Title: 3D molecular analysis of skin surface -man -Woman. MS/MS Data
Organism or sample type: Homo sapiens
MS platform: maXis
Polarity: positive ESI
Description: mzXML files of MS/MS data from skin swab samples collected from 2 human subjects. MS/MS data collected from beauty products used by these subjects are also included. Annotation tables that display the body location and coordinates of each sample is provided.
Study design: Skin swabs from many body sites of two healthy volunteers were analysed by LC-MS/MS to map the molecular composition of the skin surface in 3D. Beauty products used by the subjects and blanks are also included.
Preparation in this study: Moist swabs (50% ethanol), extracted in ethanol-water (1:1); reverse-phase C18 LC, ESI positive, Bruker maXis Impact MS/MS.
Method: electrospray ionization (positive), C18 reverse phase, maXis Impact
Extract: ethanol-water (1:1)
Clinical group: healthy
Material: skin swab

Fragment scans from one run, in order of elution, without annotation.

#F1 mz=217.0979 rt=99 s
199.948  62, 194.940  49, 193.949  57, 193.008  100, 189.135  82, 185.897  69, 183.787  52, 183.113  89, 178.968  60, 177.040  60, 173.998  68, 170.979  54, 157.972  54, 144.079  57, 133.928  48, 132.899  32, 127.149  66, 102.061  92

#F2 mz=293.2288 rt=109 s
291.234  11, 291.074  15, 278.110  19, 251.173  18, 237.103  16, 210.955  13, 204.007  11, 161.082  3, 161.062  16, 160.134  100, 148.048  15, 142.125  14, 140.113  19, 139.069  4, 139.039  28, 138.997  23, 135.143  16, 133.972  21, 120.078  12, 111.114  10, 104.953  9

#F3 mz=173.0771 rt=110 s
171.143  25, 171.057  91, 153.054  36, 151.073  34, 138.966  98, 132.003  100, 123.971  66, 112.024  95

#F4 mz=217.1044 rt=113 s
217.100  100, 215.077  21, 214.945  18, 196.840  7, 186.927  16, 183.100  17, 177.009  23, 176.929  15, 144.075  15, 116.930  13, 115.055  20, 110.016  17

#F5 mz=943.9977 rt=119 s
943.990  100, 868.142  12, 803.603  17, 793.884  3, 781.986  12, 771.055  26, 766.597  7, 718.848  9, 707.930  16, 704.123  13, 692.720  19, 649.573  2, 564.925  16, 508.889  11, 505.769  18, 497.972  17, 473.881  8, 460.909  17, 394.980  14, 370.015  15, 353.087  14

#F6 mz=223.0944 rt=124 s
223.094  100, 221.163  16, 221.081  18, 202.951  23, 198.120  35, 191.003  31, 182.978  34, 180.951  27, 180.128  29, 163.073  29, 161.031  37, 142.959  27, 141.964  44, 137.067  31, 132.008  31, 121.048  31, 107.032  24, 82.935  26

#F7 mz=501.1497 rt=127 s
487.696  51, 478.292  82, 442.297  78, 441.298  57, 423.922  80, 415.028  84, 412.300  65, 410.036  67, 408.132  33, 397.068  76, 383.083  90, 367.982  78, 328.058  35, 323.231  82, 317.883  35, 311.939  100, 295.050  86, 244.888  55, 210.851  71, 205.043  65, 185.081  55

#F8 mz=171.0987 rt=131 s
171.102  100, 169.051  41, 164.058  55, 153.093  42, 152.965  27, 142.085  42, 141.057  46, 137.100  52, 134.941  21, 128.982  34

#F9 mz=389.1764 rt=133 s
389.173  100, 387.172  34, 386.240  35, 370.996  51, 370.187  17, 348.279  30, 347.091  41, 309.785  12, 309.161  35, 304.247  33, 301.038  37, 253.103  59, 250.148  37, 242.146  61, 216.922  47, 209.083  39, 195.098  48, 190.047  39, 167.033  40, 149.028  60, 141.161  55

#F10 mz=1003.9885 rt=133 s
961.167  37, 958.103  35, 952.555  39, 945.018  51, 943.997  100, 943.669  32, 922.025  31, 921.010  31, 914.481  30, 913.548  28, 863.123  35, 823.509  36, 808.960  32, 798.983  34, 778.749  38, 751.267  30, 747.932  32, 740.879  35, 705.052  37, 594.132  30, 558.872  40, 524.996  34, 505.169  34, 504.154  28, 502.159  30, 493.147  30, 272.101  44, 184.078  31

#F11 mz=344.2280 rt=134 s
327.199  60, 327.157  23, 320.720  47, 303.266  27, 266.088  33, 250.995  23, 239.151  36, 226.999  40, 221.140  34, 211.013  26, 209.083  22, 185.077  100, 182.846  33, 177.127  11, 169.053  37, 155.030  26, 153.056  64, 139.036  19, 127.126  28, 127.041  33, 125.059  30, 123.044  35, 112.045  34, 110.953  16, 110.032  15, 107.047  26

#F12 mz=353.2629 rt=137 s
351.284  35, 351.256  100, 351.183  36, 347.125  34, 335.992  36, 313.181  41, 312.192  45, 295.070  35, 290.331  25, 289.213  30, 246.989  59, 233.075  41, 232.010  36, 193.210  49, 184.046  37

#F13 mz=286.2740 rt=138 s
284.286  41, 284.157  64, 284.045  57, 272.042  78, 266.017  100, 259.049  71, 257.932  69, 250.281  93, 244.951  59, 243.234  43, 227.089  55, 225.108  66, 224.986  53, 137.100  93, 131.108  64, 118.082  57

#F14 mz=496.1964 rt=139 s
493.346  32, 477.231  40, 472.685  46, 370.996  32, 362.925  32, 353.128  28, 348.123  32, 347.137  36, 320.222  29, 317.130  38, 312.122  29, 299.108  36, 295.115  31, 281.137  32, 281.094  60, 265.144  36, 263.091  31, 252.091  43, 238.094  43, 228.953  47, 227.098  32, 223.056  28, 209.089  38, 186.083  39, 185.081  100, 171.200  54, 153.056  32, 133.050  29

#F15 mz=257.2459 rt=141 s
257.249  100, 255.129  61, 251.084  44, 242.171  26, 239.158  24, 239.028  23, 227.047  46, 221.010  24, 208.954  20, 202.044  8, 186.141  27, 183.930  32, 158.994  25, 137.064  36, 133.073  33, 117.033  22, 92.961  4

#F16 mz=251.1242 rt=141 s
251.127  100, 247.029  27, 232.077  44, 229.079  88, 193.146  39, 193.088  47, 185.092  46, 182.118  37, 181.083  37, 164.089  34, 163.982  39, 158.052  28, 134.969  20, 107.086  43

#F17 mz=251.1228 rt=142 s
251.125  100, 244.985  24, 239.059  24, 236.126  18, 230.896  28, 219.058  17, 199.155  13, 191.064  6, 190.124  19, 189.039  21, 154.062  19

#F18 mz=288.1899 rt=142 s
288.192  34, 286.285  100, 286.175  42, 282.985  45, 278.036  46, 273.212  34, 272.026  53, 271.199  34, 271.032  39, 269.041  48, 265.271  42, 265.047  30, 255.159  47, 244.981  56, 240.100  16, 232.022  41, 228.236  50, 227.191  40, 219.842  35, 193.992  41, 160.136  86, 157.110  39, 151.036  47, 140.106  40, 131.006  45

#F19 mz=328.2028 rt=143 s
328.204  21, 326.182  34, 326.135  32, 325.044  30, 311.057  27, 311.029  24, 298.925  33, 294.985  28, 289.135  20, 286.276  33, 285.279  100, 282.082  37, 269.285  33, 269.034  32, 268.277  33, 263.136  28, 221.134  30, 219.135  33, 212.034  38, 211.146  32, 178.115  26, 169.872  24, 137.168  22, 133.091  38, 131.076  39, 129.054  36, 119.096  39, 111.118  29

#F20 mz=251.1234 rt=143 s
251.126  100, 232.143  13, 231.017  16, 225.025  18, 217.025  9, 194.093  7, 193.085  10, 185.968  21, 103.917  10, 101.011  8

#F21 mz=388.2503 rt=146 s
386.272  36, 373.091  31, 372.242  82, 372.217  35, 371.233  100, 371.084  29, 369.185  18, 368.241  32, 360.246  47, 347.173  22, 342.152  18, 325.923  11, 303.044  8, 284.185  36, 279.940  5, 268.082  42, 254.139  38, 243.939  8, 233.832  38, 225.147  30, 214.152  43, 177.115  48, 158.972  40, 149.023  40, 146.050  38, 124.082  36

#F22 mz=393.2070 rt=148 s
393.209  100, 391.326  4, 390.279  3, 385.767  4, 374.196  7, 373.261  5, 372.070  5, 367.981  4, 357.148  2, 346.161  6, 336.028  5, 334.047  7, 320.913  5, 311.162  5, 301.105  7, 300.948  5, 300.062  7, 284.920  6, 273.831  5, 268.121  6, 257.191  4, 229.983  5, 214.974  5, 186.044  7, 149.028  4, 143.128  3, 123.046  5, 92.084  5

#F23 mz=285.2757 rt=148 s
283.196  45, 283.149  52, 283.118  100, 283.046  32, 265.141  30, 264.817  33, 246.951  41, 245.106  62, 239.148  30, 227.125  47, 225.111  33, 221.033  33, 213.166  13, 195.916  54, 191.088  37, 187.085  59, 180.836  34, 150.133  57, 149.136  56, 142.980  58, 140.932  31, 103.077  49, 97.099  48, 87.934  44

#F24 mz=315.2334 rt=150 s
313.136  80, 295.282  32, 287.058  66, 225.040  84, 223.053  72, 178.981  100, 149.060  100, 132.952  12, 123.920  76, 102.082  32

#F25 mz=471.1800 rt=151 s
471.179  100, 469.369  30, 469.248  43, 469.166  63, 455.244  28, 453.162  37, 452.095  31, 451.278  27, 429.249  34, 426.117  43, 415.024  35, 407.682  23, 391.779  40, 372.977  31, 359.167  42, 348.996  40, 345.377  25, 344.091  47, 337.895  37, 336.036  22, 307.101  38, 295.200  52, 288.970  29, 283.150  23, 244.135  29, 191.042  38, 187.001  17, 184.022  23

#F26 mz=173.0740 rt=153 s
171.146  37, 171.101  47, 171.065  57, 169.041  8, 158.113  42, 155.102  67, 153.088  46, 138.975  28, 134.990  64, 133.924  60, 132.005  100, 130.067  46, 130.010  78, 127.070  33, 125.106  54, 120.987  47, 119.016  74

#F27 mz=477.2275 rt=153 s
477.232  100, 475.320  5, 473.248  3, 468.543  1, 458.242  9, 431.251  10, 416.997  7, 403.154  7, 369.097  12, 367.974  8, 341.008  9, 336.244  1, 335.103  13, 324.205  12, 313.129  15, 310.097  9, 294.291  11, 293.132  12, 254.962  14, 237.879  11, 208.845  6, 193.099  8, 192.878  9, 130.072  11

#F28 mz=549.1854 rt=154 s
549.194  100, 538.507  32, 534.998  22, 531.974  31, 529.497  23, 526.991  24, 519.031  41, 509.994  28, 500.106  26, 488.984  22, 476.153  20, 467.168  22, 466.759  24, 449.104  21, 435.099  25, 418.119  19, 403.058  24, 388.140  28, 372.162  20, 367.127  23, 363.115  26, 353.116  20, 317.064  29, 281.131  23, 269.021  28, 267.076  20, 217.048  28, 185.044  21

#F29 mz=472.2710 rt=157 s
469.390  23, 459.035  19, 456.323  24, 456.246  39, 455.251  100, 446.240  21, 427.186  24, 415.255  24, 394.763  22, 391.161  37, 391.122  30, 390.028  26, 383.095  21, 359.114  19, 347.162  31, 342.988  19, 318.061  25, 317.195  19, 306.167  26, 305.158  18, 287.159  19, 252.044  23, 248.976  19, 246.030  22, 177.114  23, 167.013  35, 145.013  25, 107.049  28

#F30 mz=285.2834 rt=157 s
285.282  40, 283.266  25, 283.151  100, 266.264  17, 265.258  24, 265.138  28, 257.258  29, 249.202  16, 247.239  29, 244.988  18, 228.119  17, 225.109  11, 218.808  28, 202.050  31, 201.960  17, 197.002  6, 193.983  16, 192.978  34, 187.178  23, 153.056  24, 151.152  23, 149.098  19, 119.083  27, 105.040  27

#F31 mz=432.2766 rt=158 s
419.109  5, 417.261  9, 416.253  28, 416.160  20, 415.377  13, 415.333  16, 415.256  100, 402.970  7, 379.194  19, 371.238  12, 367.100  13, 355.263  16, 342.082  25, 310.195  18, 304.091  20, 297.129  20, 292.015  16, 283.170  15, 265.161  15, 239.142  23, 225.117  15, 223.115  24, 221.134  15, 215.024  18, 184.005  10, 179.080  13, 157.830  14, 133.085  14

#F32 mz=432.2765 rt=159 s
432.282  87, 417.265  13, 416.252  31, 415.252  100, 415.141  14, 415.097  14, 411.222  13, 391.169  22, 371.230  15, 362.137  16, 341.074  15, 306.177  19, 304.900  13, 303.044  14, 300.376  16, 298.072  14, 295.197  16, 294.845  14, 290.734  13, 290.016  20, 283.176  22, 266.176  22, 253.125  19, 221.134  12, 205.080  15, 187.810  17, 177.106  16, 133.089  14

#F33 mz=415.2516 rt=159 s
415.256  100, 413.264  42, 413.230  38, 371.222  33, 371.076  27, 327.200  28, 295.902  28, 283.173  27, 266.091  17, 265.164  31, 263.937  39, 262.104  31, 245.958  23, 241.107  37, 229.043  28, 221.138  71, 205.088  25, 189.121  28, 177.114  31, 164.096  33, 133.093  32, 122.066  24, 100.041  28, 77.882  25

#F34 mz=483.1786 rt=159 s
483.184  100, 481.348  28, 481.173  18, 475.745  37, 465.161  31, 453.170  34, 435.817  28, 426.474  23, 424.299  40, 420.311  26, 412.700  26, 409.102  28, 355.225  18, 337.193  24, 331.035  31, 321.951  23, 319.090  32, 315.128  28, 311.711  31, 268.101  23, 263.081  24, 223.160  4, 221.066  29, 156.856  16, 137.060  11, 97.918  4, 96.056  28

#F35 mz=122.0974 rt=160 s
122.097  100, 120.012  40, 112.115  36

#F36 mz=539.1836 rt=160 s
537.293  63, 537.232  58, 531.180  40, 524.195  67, 507.485  50, 503.003  71, 483.201  75, 478.989  67, 455.202  100, 448.109  75, 447.940  69, 443.118  58, 426.520  62, 418.852  50, 413.109  62, 372.113  27, 349.074  52, 346.684  79, 257.006  60, 237.082  88, 223.916  48, 222.759  25, 191.108  96, 190.014  54, 153.946  81, 145.010  54, 120.082  54, 117.933  71

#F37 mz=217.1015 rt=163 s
215.053  50, 196.884  57, 181.123  78, 174.074  55, 158.075  87, 153.098  82, 141.090  62, 129.997  67, 120.078  88, 112.989  63, 112.024  100

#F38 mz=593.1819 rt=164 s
593.187  100, 591.234  24, 590.152  22, 589.939  19, 563.181  18, 557.020  25, 550.146  23, 549.129  24, 549.017  21, 519.870  18, 514.421  26, 514.295  35, 484.799  31, 459.282  29, 437.850  23, 435.160  28, 417.126  24, 372.039  29, 351.099  42, 350.380  33, 350.008  25, 289.081  21, 279.039  20, 251.087  19, 250.088  25, 221.001  17, 189.050  28, 140.045  18

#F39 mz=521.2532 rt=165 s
521.254  100, 518.786  6, 516.043  5, 477.009  6, 473.265  9, 450.931  5, 448.087  8, 448.041  9, 436.357  7, 402.048  6, 401.166  12, 371.061  10, 363.149  8, 342.782  6, 321.937  8, 304.129  6, 285.156  8, 247.111  8, 219.082  12, 207.148  8, 201.087  10, 192.069  8, 187.117  9, 174.029  6, 167.860  7, 114.845  9, 99.078  10, 75.903  6

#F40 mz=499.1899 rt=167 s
499.188  100, 497.239  24, 497.168  17, 492.930  15, 461.297  16, 438.834  20, 406.052  16, 394.130  13, 382.207  17, 354.434  15, 339.829  18, 326.161  23, 321.133  38, 277.091  22, 255.121  22, 228.260  20, 223.984  22, 217.107  19, 213.097  17, 211.071  22, 204.092  16, 187.020  15, 185.079  22, 181.045  24, 178.117  20, 170.061  22, 130.049  16, 110.974  20

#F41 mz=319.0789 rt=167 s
317.174  53, 316.235  69, 301.152  68, 300.138  85, 296.097  100, 289.017  58, 281.150  69, 279.009  66, 278.046  61, 270.024  74, 250.117  66, 249.109  60, 245.116  87, 239.074  79, 221.087  68, 220.992  79, 205.097  63, 199.209  69, 199.127  56, 173.059  69, 160.935  89, 158.140  61, 154.030  71, 151.071  61, 137.056  77, 132.825  79, 118.923  76, 100.931  56

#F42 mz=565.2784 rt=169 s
565.283  100, 563.226  3, 563.137  11, 562.336  3, 560.760  4, 551.566  3, 547.303  4, 545.279  3, 536.522  3, 517.101  3, 498.931  3, 469.364  3, 465.075  3, 408.035  3, 397.095  4, 391.287  4, 365.093  3, 353.340  3, 343.095  3, 317.042  4, 314.016  3, 311.043  3, 307.079  3, 254.987  3, 253.943  3, 181.051  4, 174.991  4, 140.014  4

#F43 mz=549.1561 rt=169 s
549.164  100, 547.219  31, 547.184  25, 546.204  25, 527.493  28, 521.455  42, 509.481  29, 507.292  31, 468.123  45, 460.118  32, 459.043  21, 453.025  24, 424.052  25, 370.195  31, 363.100  31, 360.197  34, 354.962  31, 336.105  27, 305.071  33, 279.974  20, 245.845  32, 233.899  22, 221.981  26, 199.186  31, 197.024  44, 191.042  26, 185.970  31, 181.050  31

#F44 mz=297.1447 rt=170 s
295.159  9, 295.122  16, 279.145  14, 277.104  16, 267.082  22, 258.245  17, 257.245  15, 243.153  16, 242.090  9, 240.087  26, 239.234  4, 239.090  100, 238.112  13, 237.106  15, 235.127  12, 233.078  10, 227.038  15, 224.130  13, 223.204  16, 212.861  9, 204.160  11, 184.094  17, 178.011  17, 146.033  21, 132.049  15, 120.877  15, 115.936  18, 109.101  12

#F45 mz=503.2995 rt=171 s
503.306  96, 475.128  46, 460.311  43, 459.325  46, 459.275  51, 431.701  66, 423.745  53, 422.284  53, 415.251  57, 415.222  50, 413.889  46, 413.128  42, 398.234  43, 397.249  40, 327.186  47, 309.172  51, 267.186  46, 255.175  42, 250.920  49, 239.090  43, 221.144  96, 217.048  49, 200.903  70, 178.109  42, 177.113  68, 133.105  55, 133.087  100, 111.894  42

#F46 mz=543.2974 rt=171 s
541.259  70, 507.507  41, 500.284  39, 498.482  51, 480.872  36, 480.492  60, 478.148  70, 449.398  45, 431.953  57, 386.135  43, 310.924  53, 299.986  53, 295.118  40, 264.950  49, 247.004  42, 246.148  46, 245.109  36, 239.151  55, 229.917  38, 223.109  50, 197.077  48, 195.123  60, 183.202  38, 181.049  100, 167.092  45, 155.077  36, 131.065  35, 125.059  51

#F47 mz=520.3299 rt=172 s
520.334  53, 505.328  11, 504.310  39, 503.388  11, 503.306  100, 501.143  11, 498.509  15, 486.303  11, 459.265  10, 415.249  12, 397.245  11, 395.067  12, 353.221  14, 318.128  10, 309.211  13, 309.183  12, 294.172  21, 283.780  11, 283.175  11, 267.154  14, 265.177  10, 237.005  11, 226.065  10, 219.101  15, 178.109  15, 177.110  13, 175.094  12, 133.085  30

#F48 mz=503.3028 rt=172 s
503.298  100, 475.741  34, 469.735  41, 452.259  34, 443.298  28, 431.151  31, 429.055  25, 421.205  25, 412.166  29, 362.043  25, 353.214  34, 336.894  24, 331.074  29, 328.203  32, 323.124  28, 309.182  31, 304.991  32, 267.083  29, 265.157  25, 265.073  31, 221.139  30, 196.996  25, 195.118  27, 187.041  25, 140.068  26, 134.094  36, 133.085  79, 98.096  34

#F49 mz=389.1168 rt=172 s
389.120  100, 370.272  33, 346.695  13, 346.335  13, 342.056  28, 334.061  28, 309.106  31, 307.209  28, 301.059  35, 297.101  19, 262.716  4, 257.255  26, 255.229  35, 229.127  39, 219.111  33, 193.052  23, 161.102  25, 130.997  33, 101.095  18

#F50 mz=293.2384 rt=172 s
291.169  24, 291.116  17, 290.914  20, 288.226  11, 278.125  16, 275.153  20, 274.220  15, 273.220  38, 272.023  24, 254.736  22, 251.087  21, 227.173  23, 207.897  17, 187.088  19, 180.799  14, 171.101  20, 163.007  21, 161.133  25, 160.804  11, 160.134  100, 143.903  24, 142.125  20, 140.111  24, 113.133  23

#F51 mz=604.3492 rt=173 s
604.351  100, 589.302  17, 588.404  18, 588.335  34, 587.839  11, 587.328  49, 544.184  14, 543.312  12, 541.124  16, 526.508  18, 487.770  12, 451.113  11, 437.264  15, 389.117  12, 376.031  12, 357.359  11, 335.208  16, 334.076  17, 316.051  17, 301.926  12, 265.161  14, 263.265  17, 237.155  11, 199.099  15, 173.080  20, 142.066  14, 133.094  15, 127.976  13
